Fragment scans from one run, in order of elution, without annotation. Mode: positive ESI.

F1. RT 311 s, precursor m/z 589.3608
571.347 100
587.356 74
125.098 64
429.248 53
401.252 40
586.384 39
387.239 38
569.380 38
586.048 38
95.085 37
227.133 36
385.221 36
171.097 33
552.333 33
409.360 32
137.054 32
245.150 31
383.220 30
553.324 29
371.988 27
415.252 27
498.277 27
522.317 27
572.339 25
163.059 25
349.207 25
415.211 25
187.072 24
293.219 24
558.751 24
361.203 23
575.361 23
587.256 23
228.131 23
316.174 23
384.262 23

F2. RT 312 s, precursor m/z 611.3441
611.337 100
609.330 35
608.333 15
347.225 15
227.133 15
322.173 13
227.059 13
455.208 13
107.086 12
273.164 12
215.129 12
577.309 11
595.318 11
175.148 10
419.681 10
493.256 10
147.117 10
594.307 10
354.100 10
186.997 9
420.258 9
548.178 9
111.088 9
211.095 9
452.256 9
542.366 9
183.086 8
229.154 8
239.092 8
275.091 8
341.221 8
154.124 8
194.145 8
205.079 8
312.066 8
357.128 8

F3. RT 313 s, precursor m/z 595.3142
595.312 100
593.364 22
593.320 21
592.351 13
437.213 11
171.102 9
407.205 9
503.370 8
434.349 8
549.375 8
231.144 8
232.091 8
558.320 8
245.132 7
424.222 7
102.067 6
157.088 6
313.201 6
317.102 6
441.752 6
549.189 6
142.095 6
539.332 6
177.112 6
287.090 6
81.070 6
139.042 6
337.230 6
377.198 6
155.146 5
191.103 5
469.339 5
189.148 5
293.129 5
326.099 5
408.226 5

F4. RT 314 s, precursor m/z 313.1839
91.053 100
293.212 93
277.211 89
95.086 82
311.186 71
137.097 59
159.011 58
149.057 49
205.158 45
295.176 43
295.203 43
117.090 41
159.109 39
235.094 39
290.191 38
292.135 38
161.100 37
162.089 37
227.059 35
233.098 35
250.776 35
267.073 35
105.071 34
97.102 33
212.092 33
267.035 33
306.190 33
197.152 32
298.284 30
119.075 28
157.065 28
211.067 28
270.049 28
281.160 28
149.021 27
177.095 27

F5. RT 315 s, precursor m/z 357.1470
357.146 100
355.276 27
340.170 12
163.112 11
113.059 10
283.204 10
314.279 10
339.273 10
153.091 9
173.146 9
201.128 9
217.124 8
226.127 8
309.064 8
160.982 8
313.191 8
321.246 8
105.071 7
147.075 7
217.042 7
220.130 7
320.133 7
340.227 7
133.103 7
314.186 7
344.131 7
245.162 6
278.216 6
332.193 6
222.123 6
237.082 6
299.195 6
340.263 6
244.139 6
251.166 6
319.109 6

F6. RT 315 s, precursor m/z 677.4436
677.447 100
675.395 9
675.333 8
123.080 6
335.200 4
631.377 4
200.153 4
653.307 4
477.097 4
674.395 4
357.148 4
153.059 4
171.113 4
613.368 4
151.112 3
590.413 3
596.464 3
251.095 3
393.224 3
175.132 3
601.318 3
227.126 3
515.307 3
231.135 3
412.243 3
501.282 3
203.101 3
354.276 3
675.495 3
173.133 3
374.290 3
382.235 3
461.254 3
619.897 3
174.130 3
251.176 3

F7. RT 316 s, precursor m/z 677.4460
677.445 100
675.362 7
184.074 6
674.355 6
125.097 4
227.129 4
675.310 4
659.416 4
469.266 3
657.390 3
213.100 2
133.104 2
203.173 2
361.232 2
405.262 2
487.230 2
514.323 2
319.093 2
487.349 2
183.086 2
305.137 2
635.302 2
675.414 2
121.101 2
169.119 2
339.152 2
469.234 2
674.461 2
161.134 2
171.116 2
223.091 2
242.131 2
267.179 2
272.238 2
281.139 2
437.219 2

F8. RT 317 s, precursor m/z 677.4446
677.443 100
675.404 9
674.365 5
675.345 4
184.073 4
557.303 4
149.103 4
209.116 3
179.111 3
347.181 3
469.270 3
261.217 3
535.371 3
410.216 2
655.387 2
429.963 2
122.070 2
137.125 2
361.195 2
645.430 2
125.101 2
311.200 2
357.149 2
291.151 2
380.207 2
382.285 2
641.434 2
121.065 2
137.102 2
217.176 2
491.225 2
674.507 2
386.148 2
469.326 2
205.143 2
306.186 2

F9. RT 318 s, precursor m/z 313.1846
313.184 100
294.218 32
293.211 31
91.055 24
277.220 21
171.011 14
223.056 13
199.042 11
281.044 11
311.182 11
276.199 10
225.038 10
209.009 9
85.099 9
145.066 8
253.253 8
227.087 8
107.047 8
128.081 8
245.069 8
215.056 7
252.204 7
261.234 7
109.064 7
113.093 6
207.125 6
222.205 6
262.164 6
281.171 6
100.079 6
117.059 6
141.128 6
185.139 6
253.134 6
297.088 6
311.679 6

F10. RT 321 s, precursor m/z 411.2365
411.240 100
387.150 27
369.144 19
201.162 16
309.261 14
177.160 14
203.068 14
405.149 14
147.116 13
171.127 13
121.009 13
132.104 13
233.079 13
119.090 12
137.033 11
149.125 11
201.121 11
397.165 11
359.334 10
409.248 10
120.031 10
317.246 10
159.115 9
281.157 9
261.251 9
161.136 8
173.129 8
175.129 8
225.188 8
95.088 8
221.153 8
223.095 8
239.167 8
243.205 8
244.175 8
115.076 8

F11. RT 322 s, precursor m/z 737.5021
737.501 100
735.439 4
735.364 3
359.260 2
151.073 2
584.026 2
184.077 2
227.061 2
347.212 2
181.057 2
411.202 2
521.690 2
193.163 2
181.125 2
165.099 1
217.152 1
507.280 1
717.411 1
191.139 1
259.169 1
329.212 1
477.264 1
376.184 1
657.339 1
267.139 1
415.235 1
622.242 1
151.114 1
232.133 1
353.134 1
359.183 1
401.219 1
430.215 1
734.408 1
285.188 1
409.313 1

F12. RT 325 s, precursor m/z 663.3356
663.336 100
661.387 12
475.225 10
437.230 7
249.108 7
660.402 6
183.114 6
227.114 5
437.187 5
447.189 4
269.147 4
338.210 4
441.339 4
129.051 4
184.074 4
207.125 4
414.159 4
438.211 4
522.246 4
661.480 4
155.067 4
173.133 4
403.249 4
287.206 4
452.281 4
147.114 3
245.224 3
294.226 3
521.350 3
208.169 3
213.128 3
289.143 3
319.298 3
419.277 3
426.232 3
440.325 3

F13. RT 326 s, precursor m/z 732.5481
732.547 100
291.212 32
233.176 30
175.134 26
715.518 26
131.074 25
117.090 20
184.074 20
716.530 19
729.450 18
730.477 15
691.450 14
694.487 14
419.204 14
730.423 13
183.101 13
350.156 12
696.453 12
347.245 12
403.284 11
423.245 11
349.256 11
385.234 11
417.231 11
627.714 11
155.106 11
118.094 10
270.175 10
358.216 10
541.349 10
401.230 10
715.450 10
115.076 9
143.068 9
289.252 9
298.232 9

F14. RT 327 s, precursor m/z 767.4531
767.455 100
765.422 35
765.540 19
764.423 18
765.502 16
197.114 13
764.465 12
539.355 12
245.141 11
579.356 11
764.378 11
227.126 10
475.756 10
284.108 10
612.331 10
685.298 10
443.206 10
81.071 9
415.238 9
149.053 9
184.074 8
220.092 8
352.089 8
440.277 8
749.440 8
234.197 8
313.107 8
511.339 8
194.113 7
229.145 7
634.684 7
139.038 7
383.224 7
225.157 7
349.161 7
653.409 7

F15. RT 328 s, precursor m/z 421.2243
341.266 100
342.267 19
419.272 15
251.200 15
402.273 11
204.115 10
158.108 9
401.333 9
307.151 9
287.163 8
232.124 8
419.187 8
222.973 8
363.175 8
405.301 8
107.087 7
111.083 7
249.060 7
302.062 7
321.143 7
333.251 7
407.159 7
115.051 7
209.101 7
367.217 7
400.324 6
183.111 6
145.082 6
155.105 6
209.153 6
330.215 6
147.117 5
285.105 5
225.043 5
240.171 5
321.169 5

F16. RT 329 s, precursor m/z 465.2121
385.291 100
386.294 27
440.160 22
445.337 12
419.174 11
211.131 11
442.185 11
125.101 9
215.151 8
245.123 8
465.213 7
311.188 7
437.187 7
441.154 7
444.364 6
99.043 6
310.155 6
463.273 6
123.075 6
284.992 6
458.150 6
209.130 5
236.130 5
301.165 5
403.251 5
79.050 5
151.145 5
152.115 5
177.173 5
281.206 5
418.143 5
453.174 5
463.568 5
81.070 5
202.126 5
259.097 5

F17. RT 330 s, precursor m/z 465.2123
385.293 100
386.295 13
440.151 11
387.285 7
442.192 7
419.178 7
435.143 6
458.184 6
463.221 5
192.186 5
459.178 5
249.167 4
187.151 4
151.109 4
273.219 4
365.145 4
443.207 4
458.150 4
461.215 4
251.249 4
139.147 4
110.104 4
286.239 4
293.101 4
383.157 4
422.153 4
147.115 3
148.120 3
159.114 3
256.960 3
296.175 3
108.074 3
123.078 3
379.108 3
462.296 3
305.179 3

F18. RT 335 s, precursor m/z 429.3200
429.315 100
427.292 21
95.089 16
179.108 14
93.068 13
177.125 13
371.187 13
123.120 11
247.035 11
412.123 11
181.084 10
81.067 10
79.065 10
129.088 10
184.070 9
198.091 9
409.298 9
409.341 9
426.221 9
253.204 8
103.073 8
195.118 8
427.356 8
209.130 8
267.166 8
366.289 8
414.272 8
261.200 7
185.101 7
243.194 7
276.130 7
85.102 7
113.063 7
144.084 7
243.227 7
391.342 7

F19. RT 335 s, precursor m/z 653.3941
327.198 100
345.208 84
328.201 26
346.222 17
470.350 13
309.187 11
347.209 10
471.350 8
149.097 7
451.313 7
310.191 6
329.202 6
239.182 6
259.168 6
651.375 6
467.237 6
467.269 6
651.468 5
653.388 5
232.132 5
492.323 5
651.330 5
650.423 5
113.099 5
225.127 5
225.102 5
313.214 5
194.126 4
253.118 4
633.370 4
91.053 4
117.068 4
171.011 4
174.142 4
202.133 4
331.239 4

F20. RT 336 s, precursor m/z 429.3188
429.320 100
233.173 15
99.080 15
117.091 14
427.313 14
175.132 14
290.294 13
143.093 12
191.139 12
413.318 11
169.099 11
175.162 10
103.072 9
333.273 9
237.157 9
205.141 9
303.106 8
403.168 8
101.078 8
257.169 8
353.290 8
373.301 8
411.307 8
318.717 8
349.249 8
108.082 7
189.154 7
232.132 7
123.117 7
126.046 7
185.105 7
189.124 7
209.134 7
188.140 7
219.156 7
248.176 7

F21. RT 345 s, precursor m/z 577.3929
577.392 100
575.286 28
495.388 5
327.198 2
227.127 2
455.330 2
133.086 2
261.146 2
574.410 2
407.248 2
496.393 2
561.346 2
177.111 1
388.256 1
89.053 1
227.187 1
371.262 1
243.146 1
471.337 1
161.137 1
247.174 1
381.324 1
408.319 1
265.158 1
402.259 1
467.257 1
501.307 1
503.299 1
103.074 1
210.147 1
388.715 1
401.167 1
521.268 1
263.233 1
371.096 1
539.253 1

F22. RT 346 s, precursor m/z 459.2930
459.299 100
433.194 31
415.183 21
137.132 17
434.196 17
456.213 17
193.120 16
443.351 14
137.094 13
397.174 12
441.341 12
175.145 10
258.997 10
123.113 9
356.371 9
456.360 9
159.111 9
438.196 9
145.077 8
331.098 8
91.056 8
241.987 8
421.350 7
444.354 7
177.133 7
195.171 7
457.340 7
160.123 7
177.091 7
193.202 7
205.159 7
212.156 7
411.315 7
457.203 7
457.275 7
180.166 6

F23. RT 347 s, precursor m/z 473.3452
473.343 100
471.344 45
471.310 18
426.219 13
314.220 13
470.323 12
199.115 12
275.182 11
297.139 11
429.289 11
437.355 11
223.155 10
234.137 10
373.236 10
457.355 10
207.174 9
330.171 9
405.258 9
458.321 9
227.121 9
433.289 9
179.103 8
235.147 8
239.142 8
242.164 8
247.030 8
295.117 8
387.122 8
443.348 8
253.176 8
395.143 8
456.351 8
135.120 8
175.108 8
179.140 8
189.150 8

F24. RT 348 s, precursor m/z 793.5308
793.528 100
693.478 20
694.472 7
217.121 6
789.578 6
791.405 6
790.600 5
789.404 5
227.131 4
207.120 4
453.334 4
397.244 4
695.530 4
265.157 4
665.237 3
234.060 3
421.214 3
426.122 3
790.507 3
159.124 3
169.105 3
715.519 3
775.534 3
458.215 3
491.212 3
698.971 3
200.151 3
509.319 3
559.507 3
359.005 3
371.218 3
381.158 3
398.189 3
165.058 3
335.215 3
610.488 3

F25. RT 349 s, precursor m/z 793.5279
793.531 100
693.478 11
791.463 5
694.485 4
791.010 3
133.094 3
384.163 3
457.212 3
716.510 3
264.070 3
225.099 3
407.346 3
609.478 3
116.062 2
331.183 2
695.486 2
184.099 2
273.193 2
353.217 2
421.298 2
339.289 2
611.302 2
617.438 2
193.123 2
374.217 2
400.238 2
607.379 2
790.478 2
735.475 2
738.529 2
786.549 2
789.546 2
387.166 2
557.289 2
613.350 2
173.098 2

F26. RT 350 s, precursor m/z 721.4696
721.470 100
385.178 6
133.088 5
718.522 5
184.070 5
337.198 4
201.127 4
335.212 4
386.174 4
644.491 4
281.243 4
540.235 3
191.136 3
221.141 3
228.126 3
363.200 3
436.166 3
276.202 3
397.162 3
681.839 3
702.501 3
205.125 3
580.383 3
675.549 3
395.216 2
420.252 2
421.742 2
210.123 2
445.285 2
448.367 2
177.132 2
205.084 2
321.188 2
411.226 2
454.270 2
485.032 2

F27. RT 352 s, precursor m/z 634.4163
454.353 100
154.085 31
455.356 26
472.367 22
142.088 14
556.443 10
172.096 9
616.405 8
436.343 7
617.406 5
424.345 4
474.382 4
293.209 4
473.365 4
456.359 3

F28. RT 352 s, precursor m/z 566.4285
566.431 100
227.177 53
453.344 52
199.181 47
340.262 41
454.352 24
86.093 17
538.431 17
563.333 15
538.462 13
564.368 13
117.090 12
143.104 9
173.098 9
267.154 8
545.340 8
425.348 8
266.132 8
563.371 8
83.089 7
486.316 7
523.301 7
426.362 7
182.122 7
481.263 7
550.333 7
350.238 7
389.140 7
468.334 7
546.344 7
124.084 6
131.076 6
158.076 6
199.251 6
496.715 6
133.078 6

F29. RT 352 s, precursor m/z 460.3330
415.183 100
397.168 64
433.192 58
458.344 25
175.134 25
117.090 24
103.076 24
379.162 23
285.184 20
434.199 19
438.201 19
451.196 19
240.978 17
398.172 17
456.204 17
176.137 16
277.005 15
397.117 15
441.284 14
177.091 14
444.283 14
190.136 13
298.141 13
433.262 13
161.103 13
269.187 13
269.216 12
368.204 12
458.310 12
137.107 12
406.688 12
424.191 12
123.090 11
207.177 11
282.174 11
395.185 11

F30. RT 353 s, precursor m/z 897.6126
897.612 100
895.528 6
340.224 4
781.820 3
893.662 3
894.614 3
99.076 3
127.111 3
240.135 3
283.146 3
349.190 3
807.438 3
275.165 3
894.668 3
243.121 3
588.443 3
309.227 3
621.356 2
880.535 2
188.113 2
279.123 2
289.178 2
429.331 2
543.409 2
612.385 2
91.054 2
227.126 2
321.240 2
331.178 2
425.345 2
563.253 2
861.435 2
143.092 2
153.090 2
239.154 2
551.317 2

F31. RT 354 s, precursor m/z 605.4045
425.343 100
605.411 72
426.348 37
603.381 10
567.372 8
427.347 7
589.384 7
435.783 7
215.140 7
587.389 7
273.250 6
173.086 6
428.349 6
159.115 6
528.344 6
163.147 6
223.083 5
288.210 5
152.082 5
172.109 5
429.278 5
279.200 5
366.328 5
433.295 5
199.147 4
203.172 4
253.175 4
408.328 4
265.156 4
271.242 4
321.264 4
570.358 4
186.120 4
177.113 4
409.354 4
410.352 4

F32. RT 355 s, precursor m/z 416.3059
117.092 100
108.086 59
175.132 46
101.096 19
146.114 17
397.169 16
233.173 14
175.101 13
99.081 12
118.090 12
181.022 10
399.686 10
131.089 10
164.151 9
414.153 9
237.158 9
321.254 9
79.064 8
291.202 8
80.059 8
173.134 8
137.109 8
397.309 8
97.103 7
127.113 7
285.155 7
400.317 7
176.138 7
312.277 7
189.044 7
400.196 7
414.321 7
205.109 6
309.226 6
105.068 6
149.019 6

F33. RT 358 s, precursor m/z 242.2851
242.282 100
81.069 11
85.098 9
232.069 8
181.097 7
93.071 7
178.074 6
229.068 4

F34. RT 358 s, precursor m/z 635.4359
635.434 100
633.361 6
227.135 6
633.457 6
632.358 6
295.223 5
633.407 4
89.060 4
633.319 4
173.136 3
449.294 3
143.106 3
199.105 3
457.197 3
615.417 3
134.086 3
461.259 3
371.239 3
336.235 3
632.880 3
169.137 2
176.093 2
183.094 2
188.105 2
321.212 2
459.324 2
223.112 2
271.126 2
294.218 2
133.085 2
243.153 2
287.169 2
633.530 2
123.036 2
152.151 2
177.110 2

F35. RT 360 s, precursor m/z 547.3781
547.381 100
545.351 6
545.389 6
388.309 6
227.131 5
141.167 4
177.111 4
133.090 3
357.214 3
254.139 3
89.061 3
175.104 3
85.105 3
372.259 3
293.215 3
401.210 3
450.273 3
199.206 2
345.203 2
428.987 2
527.337 2
417.235 2
125.097 2
456.221 2
469.317 2
187.119 2
255.223 2
385.170 2
397.215 2
211.087 2
213.107 2
261.255 2
374.675 2
110.107 2
171.114 2
218.200 2

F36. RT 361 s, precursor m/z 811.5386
811.539 100
807.585 2
808.579 1
809.569 1
141.165 1
89.062 1
809.451 1
133.085 1
233.073 1
807.521 1

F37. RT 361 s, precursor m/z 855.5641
855.566 100
853.586 18
851.572 6
852.571 4
851.621 4
852.492 1
853.385 1
443.652 1
204.106 1
181.087 1
155.110 1
99.077 1
171.057 1
189.089 1
548.250 1
694.371 1
213.108 1
567.314 1
668.393 1
87.040 1
683.410 1
835.508 1
90.062 1
227.160 1
397.167 1
405.310 1
853.465 1
303.183 1
337.222 1
511.262 1
559.354 1
97.101 1
103.076 1
179.144 1
387.254 1
431.266 1

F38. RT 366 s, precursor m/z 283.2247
283.224 100
97.102 6
125.133 5
83.086 5
108.087 5
267.240 4
264.239 4
146.054 3
183.082 3
111.118 3
119.081 3
157.103 3
209.132 3
229.188 3
161.122 3
181.146 3
239.170 2
111.085 2
134.089 2
281.248 2
109.101 2
177.114 2
242.286 2
113.058 2
136.078 2
198.211 2
241.211 2
89.061 2
265.249 2
81.071 2
107.086 2
165.161 2
223.101 2
239.240 2
265.142 2
278.143 2

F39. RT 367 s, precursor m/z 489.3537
487.326 100
117.093 15
137.107 12
486.321 12
187.117 8
108.086 8
175.133 7
233.174 7
79.065 7
487.230 6
452.386 6
146.109 6
166.135 6
101.091 6
477.283 5
274.161 5
260.162 4
213.160 4
101.063 4
325.252 4
411.326 4
176.152 4
354.209 4
405.203 4
473.329 4
135.111 4
345.183 4
103.079 4
231.209 4
380.301 4
165.129 3
168.126 3
443.352 3
471.354 3
105.060 3
139.116 3

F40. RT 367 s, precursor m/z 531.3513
531.353 100
529.349 8
513.351 7
125.097 6
343.245 6
371.240 5
387.239 5
201.147 4
227.125 4
204.152 3
177.114 3
369.219 3
157.122 3
171.096 3
245.141 2
108.083 2
165.132 2
529.397 2
331.171 2
466.290 2
528.321 2
175.135 2
512.381 2
109.064 2
344.252 2
329.288 2
262.986 2
370.253 2
385.314 2
529.656 2
276.203 2
115.068 2
217.089 2
343.275 2
305.187 1
271.093 1
